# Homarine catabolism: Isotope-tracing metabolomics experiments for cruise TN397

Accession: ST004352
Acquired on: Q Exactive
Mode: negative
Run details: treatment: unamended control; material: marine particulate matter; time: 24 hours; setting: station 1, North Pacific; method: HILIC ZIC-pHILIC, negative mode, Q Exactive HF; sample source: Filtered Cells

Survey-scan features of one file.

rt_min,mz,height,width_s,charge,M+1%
11.99,169.0977,5.2e4,28,-,-
12.01,188.0565,9.9e4,11,-,-
12.01,87.0189,7.9e4,31,-,-
12.01,205.1596,6.9e4,87,-,-
12.01,80.0107,4.8e4,39,-,-
12.02,61.0104,7.2e4,14,-,-
12.02,204.0889,5.2e4,15,-,-
12.02,93.0194,5.1e4,17,-,-
12.02,134.8938,5.0e4,33,-,-
12.04,132.9933,4.7e4,9,-,-
12.04,68.0243,4.6e4,15,-,-
12.05,61.0270,8.2e4,6,-,-
12.05,202.0031,5.4e4,6,-,-
12.05,256.2366,4.3e4,15,-,-
12.07,171.1384,4.9e4,33,-,-
12.13,128.0344,4.2e5,15,-,-
12.13,377.0864,1.5e5,14,-,-
12.13,168.0272,1.2e5,14,-,-
12.13,488.1630,8.9e4,9,-,-
12.13,320.0116,8.6e4,12,-,-
12.13,138.0188,6.6e4,47,-,-
12.13,61.0104,5.7e4,7,-,-
12.15,194.9966,1.6e5,14,-,-
12.15,214.0804,7.6e4,56,-,-
12.15,84.0444,5.1e4,8,-,-
12.16,88.0029,1.3e5,93,-,-
12.16,158.0717,5.2e4,9,-,-
12.18,122.0350,3.3e5,8,-,-
12.18,186.0254,1.2e5,15,-,-
12.18,108.0386,1.0e5,6,-,-
12.18,249.9704,1.0e5,126,-,-
12.18,61.0270,8.8e4,35,-,-
12.18,201.0779,6.9e4,26,-,-
12.18,116.0343,6.1e4,6,-,-
12.18,176.0460,5.8e4,6,-,-
12.18,82.9599,5.7e4,33,-,-
12.18,117.0448,4.9e4,23,-,-
12.18,379.0834,4.5e4,11,-,-
12.22,143.0348,5.8e4,13,-,-
12.24,181.0137,1.6e5,12,-,-
12.24,85.0397,5.6e4,26,-,-
12.25,317.0553,3.5e5,12,1,12
12.27,61.0065,6.2e4,9,-,-
12.27,191.0934,5.5e4,50,-,-
12.27,129.0185,4.7e4,30,-,-
12.29,115.0058,5.2e4,16,-,-
12.30,131.0343,2.9e5,10,-,-
12.30,150.9374,5.4e4,56,-,-
12.32,94.9308,4.1e4,8,-,-
12.33,212.9377,5.2e4,16,-,-
12.33,131.0818,4.2e4,7,-,-
12.35,113.0234,4.7e4,33,-,-
12.36,61.0105,5.3e4,6,-,-
12.36,252.9306,4.3e4,10,-,-
12.36,180.9576,4.1e4,10,-,-
12.38,117.0200,5.0e4,21,-,-
12.38,137.0541,4.4e4,8,-,-
12.38,196.0626,4.1e4,16,-,-
12.39,172.9764,4.2e4,7,-,-
12.41,152.9704,5.5e4,19,-,-
12.41,179.0569,5.3e4,26,-,-
12.44,122.0714,4.0e4,6,-,-
12.44,61.2216,4.0e4,18,-,-
12.46,88.0393,1.3e5,9,-,-
12.47,154.0114,4.6e4,11,-,-
12.47,134.9810,4.0e4,20,-,-
12.49,161.0452,1.8e5,17,-,-
12.50,187.0244,6.3e4,15,-,-
12.50,172.0097,5.1e4,11,-,-
12.52,61.0027,1.9e5,7,-,-
12.52,159.0295,9.7e4,24,-,-
12.55,77.9685,4.3e4,12,-,-
12.56,239.1062,4.7e4,16,-,-
12.58,135.9701,5.2e4,45,-,-
12.58,126.0300,5.0e4,53,-,-
12.58,61.0060,4.7e4,7,-,-
12.60,135.9442,1.6e5,57,-,-
12.60,429.1257,1.2e5,13,-,-
12.60,82.9598,6.1e4,46,-,-
12.60,137.0542,4.7e4,7,-,-
12.60,176.0462,4.4e4,9,-,-
12.61,91.0210,2.0e5,198,-,-
12.61,129.0184,4.1e4,6,-,-
12.63,101.0597,2.1e5,11,-,-
12.63,101.0346,7.8e4,67,-,-
12.63,203.0935,5.6e4,8,-,-
12.64,68.0243,5.3e4,15,-,-
12.66,143.0354,4.3e4,10,-,-
12.67,81.0447,4.7e5,92,-,-
12.67,124.0507,3.8e5,59,-,-
12.67,100.0393,9.1e4,37,-,-
12.67,230.1047,4.7e4,12,-,-
12.67,96.0193,4.5e4,22,-,-
12.69,61.0046,1.3e5,7,-,-
12.69,72.0080,1.0e5,10,-,-
12.69,228.0700,4.5e4,32,-,-
12.69,125.0711,4.3e4,19,-,-
12.70,132.9834,2.0e5,37,-,-
12.70,93.0195,4.5e4,17,-,-
12.74,188.9540,3.9e4,7,-,-
12.80,61.0268,8.4e4,13,-,-
12.80,176.0460,4.4e4,6,-,-
12.81,122.0350,4.7e5,22,-,-
12.81,193.0725,6.9e4,15,-,-
12.81,93.0447,6.8e4,60,-,-
12.81,88.9870,5.8e4,12,-,-
12.81,61.0103,5.7e4,13,-,-
12.81,119.0354,5.1e4,40,-,-
12.83,214.0807,8.2e4,7,-,-
12.83,93.0277,5.8e4,32,-,-
12.83,123.0303,5.7e4,41,-,-
12.83,158.0717,5.4e4,43,-,-
12.83,141.0661,3.9e4,6,-,-
12.84,88.0029,1.3e5,82,-,-
12.84,85.0396,6.4e4,10,-,-
12.86,157.0115,4.8e4,9,-,-
12.86,93.0003,4.0e4,9,-,-
12.87,171.0671,3.9e5,68,-,-
12.87,162.0666,2.9e5,39,-,-
12.87,177.0777,2.2e5,62,-,-
12.87,96.0557,2.0e5,59,-,-
12.87,134.0715,1.6e5,38,-,-
12.87,160.0510,1.5e5,57,-,-
12.87,173.0827,1.5e5,63,-,-
12.87,110.0431,1.4e5,36,-,-
12.87,135.0555,1.2e5,62,-,-
12.87,164.0824,1.0e5,41,-,-
12.87,150.0301,1.0e5,17,-,-
12.87,156.0560,8.3e4,14,-,-
12.87,149.0348,8.3e4,8,-,-
12.87,188.0574,8.3e4,33,-,-
12.87,122.0715,8.2e4,15,-,-
12.87,176.0823,6.3e4,9,-,-
12.87,84.0444,6.2e4,11,-,-
12.87,205.0729,5.7e4,38,-,-
12.87,135.0192,5.6e4,12,-,-
12.87,147.0556,4.8e4,6,-,-
12.87,199.0620,4.8e4,7,-,-
12.87,158.0546,4.3e4,11,-,-
12.87,118.0037,4.1e4,14,-,-
12.89,93.0083,3.3e5,66,-,-
12.89,69.0082,2.2e5,95,-,-
12.89,135.0303,1.0e5,33,-,-
12.89,99.0077,5.6e4,27,-,-
12.91,129.0184,1.2e5,13,-,-
12.92,143.0355,6.4e4,48,-,-
12.92,173.0086,4.1e4,7,-,-
12.94,134.0351,4.0e5,7,-,-
12.94,158.0465,8.1e4,51,-,-
12.94,94.0400,6.1e4,47,-,-
12.95,113.0346,1.5e5,93,-,-
12.95,152.0458,1.2e5,49,-,-
12.95,72.9919,7.8e4,52,-,-
12.97,121.0510,4.4e5,17,-,-
12.97,114.0187,1.6e5,75,-,-
12.97,149.0542,6.0e4,37,-,-
12.97,114.0550,5.0e4,10,-,-
12.97,117.0911,3.9e4,9,-,-
13.00,204.0888,7.0e4,26,-,-
13.00,152.9704,4.5e4,14,-,-
13.01,341.1095,1.9e5,12,-,-
13.01,61.0270,7.2e4,13,-,-
13.01,151.0618,6.8e4,29,-,-
13.01,115.0503,5.6e4,63,-,-
13.01,97.0033,4.9e4,59,-,-
13.01,215.0935,4.4e4,10,-,-
13.01,164.0571,4.3e4,9,-,-
13.01,218.0682,4.1e4,24,-,-
13.01,103.0390,4.0e4,29,-,-
13.03,100.0393,1.1e5,99,-,-
13.03,185.0828,9.2e4,25,-,-
13.03,61.0357,9.1e4,13,-,-
13.03,95.0604,8.3e4,52,-,-
13.03,210.0785,6.9e4,53,-,-
13.03,196.0625,5.8e4,15,-,-
13.03,115.0027,4.9e4,47,-,-
13.05,134.0350,3.6e5,5,-,-
13.05,108.0386,1.0e5,37,-,-
13.05,213.0892,6.8e4,23,-,-
13.05,61.0101,6.1e4,12,-,-
13.06,76.0028,1.7e5,33,-,-
13.06,101.0233,1.5e5,27,-,-
13.06,160.0622,8.9e4,55,-,-
13.06,99.0553,4.3e4,7,-,-
13.06,93.0196,4.1e4,18,-,-
13.08,73.0158,1.8e5,26,-,-
13.08,66.0166,5.7e4,19,-,-
13.09,159.0670,3.2e5,72,1,11
13.09,145.0135,2.3e5,11,-,-
13.09,173.0463,1.4e5,49,-,-
13.09,191.0569,6.8e4,46,-,-
13.09,61.0093,5.1e4,5,-,-
13.11,118.0401,4.6e5,54,-,-
13.11,187.0621,1.5e5,43,-,-
13.11,161.0826,1.3e5,27,-,-
13.11,146.0352,1.3e5,113,-,-
13.11,112.9982,1.3e5,60,-,-
13.11,174.0667,9.6e4,48,-,-
13.11,191.0934,9.3e4,19,-,-
13.11,228.0891,7.3e4,35,-,-
